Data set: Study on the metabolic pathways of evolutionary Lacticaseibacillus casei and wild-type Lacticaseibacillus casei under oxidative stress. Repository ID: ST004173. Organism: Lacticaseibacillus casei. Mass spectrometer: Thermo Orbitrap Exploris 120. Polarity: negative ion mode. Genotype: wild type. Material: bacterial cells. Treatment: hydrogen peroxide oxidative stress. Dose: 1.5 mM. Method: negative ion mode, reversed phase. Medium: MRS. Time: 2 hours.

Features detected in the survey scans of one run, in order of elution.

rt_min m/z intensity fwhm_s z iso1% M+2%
0.93 262.0022 5.9e5 1 - - -
0.93 340.0446 4.9e5 1 - - -
0.94 310.9692 2.9e6 1 - - -
0.94 303.0330 1.4e6 1 - - -
0.94 278.1245 2.1e6 1 - - -
0.94 215.0674 1.4e6 1 - - -
0.94 514.0711 1.4e6 1 - - -
0.94 290.0881 1.1e6 5 - - -
0.94 652.0817 3.0e6 1 - - -
0.94 238.0026 2.7e6 2 - - -
0.94 513.1238 1.8e6 2 - - -
0.94 725.1089 1.6e6 1 - - -
0.94 383.0465 1.5e6 2 - - -
0.95 211.0012 1.9e6 2 - - -
0.95 652.1950 1.5e6 1 - - -
0.95 328.0454 1.4e6 3 - - -
0.95 251.0773 1.1e6 3 - - -
0.95 610.1853 1.0e6 1 - - -
0.95 72.9931 1.0e6 11 - - -
0.95 154.9986 1.2e6 2 - - -
0.96 627.9851 1.6e6 2 - - -
0.96 426.9633 1.2e6 3 - - -
0.96 96.9580 1.0e6 2 - - -
0.97 628.9920 1.8e6 3 - - -
0.97 122.0247 1.1e6 10 - - -
0.97 474.1842 9.8e5 3 - - -
0.97 310.9691 2.8e6 2 - - -
0.97 513.0764 2.3e6 2 - - -
0.98 151.0262 1.8e6 2 - - -
0.98 186.0407 1.1e6 2 - - -
0.98 99.0087 7.4e5 4 - - -
0.98 218.0670 7.2e5 2 - - -
0.98 372.9738 1.6e6 2 - - -
0.98 373.9810 1.4e6 2 - - -
0.98 491.0934 1.2e6 3 - - -
0.98 275.0885 1.2e6 2 - - -
0.99 484.2159 9.8e5 2 - - -
0.99 428.1785 8.2e5 2 - - -
0.99 217.1193 7.7e5 1 - - -
0.99 132.0302 5.0e5 6 - - -
0.99 600.2265 4.7e5 2 - - -
0.99 295.0338 2.4e6 2 - - -
0.99 247.9847 1.7e6 2 - - -
0.99 129.0324 1.6e6 2 - - -
0.99 440.0395 1.3e6 2 - - -
0.99 357.0026 1.1e6 2 - - -
0.99 262.0931 9.8e5 2 - - -
0.99 614.2426 7.5e5 2 - - -
0.99 245.0779 6.4e5 3 - - -
0.99 282.0290 6.2e5 2 - - -
0.99 263.9589 5.9e5 1 - - -
1.00 588.1097 2.7e6 2 - - -
1.00 247.9941 1.4e6 2 - - -
1.00 288.1203 1.4e6 2 - - -
1.00 196.0227 1.3e6 3 - - -
1.00 470.1519 1.2e6 2 - - -
1.00 111.0200 8.6e5 5 - - -
1.00 358.0181 8.6e5 2 - - -
1.00 164.0120 5.5e5 3 - - -
1.00 254.0340 5.1e5 3 - - -
1.00 306.0833 4.8e5 2 - - -
1.00 456.1738 4.6e5 2 - - -
1.00 160.0616 2.5e6 2 - - -
1.00 231.0276 1.2e6 2 - - -
1.00 421.1097 1.1e6 2 - - -
1.00 327.1313 5.8e5 1 - - -
1.00 515.1742 5.6e5 3 - - -
1.00 185.9939 4.5e5 2 - - -
1.01 471.1621 3.3e6 2 1 32 -
1.01 313.1142 1.2e6 2 - - -
1.01 332.1465 1.2e6 3 - - -
1.01 284.0752 9.9e5 2 - - -
1.01 499.2159 9.2e5 5 - - -
1.01 320.1285 7.2e5 2 - - -
1.01 360.1049 7.2e5 2 - - -
1.01 281.1144 6.4e5 1 - - -
1.01 387.2247 6.3e5 2 - - -
1.01 227.9602 5.4e5 2 - - -
1.01 103.0036 5.1e5 2 - - -
1.01 373.2091 5.0e5 2 - - -
1.01 590.1233 4.8e5 2 - - -
1.01 200.0565 4.2e5 2 - - -
1.01 295.0936 2.3e6 2 1 25 -
1.01 115.0037 1.9e6 4 - - -
1.01 240.0490 9.9e5 2 - - -
1.01 440.0862 9.2e5 2 - - -
1.01 483.2935 5.4e5 2 - - -
1.01 275.0173 5.4e5 4 - - -
1.01 687.1662 5.2e5 2 - - -
1.01 378.0958 9.7e5 2 - - -
1.01 252.0879 7.8e5 5 - - -
1.01 475.0983 5.6e5 3 - - -
1.01 343.2097 5.3e5 2 - - -
1.02 524.1038 1.8e6 2 1 26 -
1.02 444.1734 7.5e5 4 - - -
1.02 799.3232 7.3e5 4 - - -
1.02 458.1527 5.0e5 3 - - -
1.02 444.0226 4.9e5 3 - - -
1.02 568.1587 4.4e5 1 - - -
1.02 261.0615 4.4e5 2 - - -
